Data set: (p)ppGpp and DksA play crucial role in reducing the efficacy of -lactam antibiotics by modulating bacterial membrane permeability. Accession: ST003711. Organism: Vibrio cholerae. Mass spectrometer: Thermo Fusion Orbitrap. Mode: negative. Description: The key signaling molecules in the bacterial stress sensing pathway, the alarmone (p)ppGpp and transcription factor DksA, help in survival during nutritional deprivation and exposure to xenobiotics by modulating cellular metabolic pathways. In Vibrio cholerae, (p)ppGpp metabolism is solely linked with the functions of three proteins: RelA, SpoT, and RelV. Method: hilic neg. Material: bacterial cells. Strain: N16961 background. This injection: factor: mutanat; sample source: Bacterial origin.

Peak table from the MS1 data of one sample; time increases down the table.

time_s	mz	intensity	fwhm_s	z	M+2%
296	383.036	5.1e3	12	-	-
297	675.086	4.8e4	32	1	75
297	749.018	2.9e4	30	-	-
297	751.015	2.4e4	32	-	-
297	328.090	2.1e4	34	-	-
297	415.973	1.4e4	35	-	-
297	579.812	1.2e4	39	-	-
297	453.994	9.9e3	35	-	-
297	596.403	8.6e3	7	-	-
297	491.903	8.1e3	37	-	-
297	516.268	8.0e3	23	-	-
297	378.017	7.8e3	43	-	-
297	613.791	6.8e3	35	-	-
297	587.158	6.4e3	9	-	-
297	261.893	6.4e3	23	-	-
297	471.918	6.2e3	27	-	-
297	419.013	5.7e3	32	-	-
297	118.041	5.3e3	71	-	-
299	350.072	2.3e4	35	-	-
299	413.976	2.0e4	35	-	-
299	464.023	1.5e4	35	-	-
299	133.015	1.2e4	34	-	-
299	468.138	1.0e4	9	-	-
299	441.976	1.0e4	34	-	-
299	506.093	8.9e3	9	-	-
299	577.815	8.2e3	39	-	-
299	679.080	8.2e3	27	-	-
299	527.879	7.7e3	35	-	-
299	733.044	7.6e3	30	-	-
299	697.068	7.3e3	21	-	-
299	565.835	6.5e3	37	-	-
299	248.078	6.4e3	7	-	-
299	342.106	6.3e3	27	-	-
299	448.049	6.1e3	32	-	-
299	455.992	5.4e3	23	-	-
299	85.004	5.4e3	25	-	-
299	653.745	5.1e3	32	-	-
299	520.154	5.0e3	12	-	-
301	772.997	7.0e3	30	-	-
301	488.021	6.3e3	28	-	-
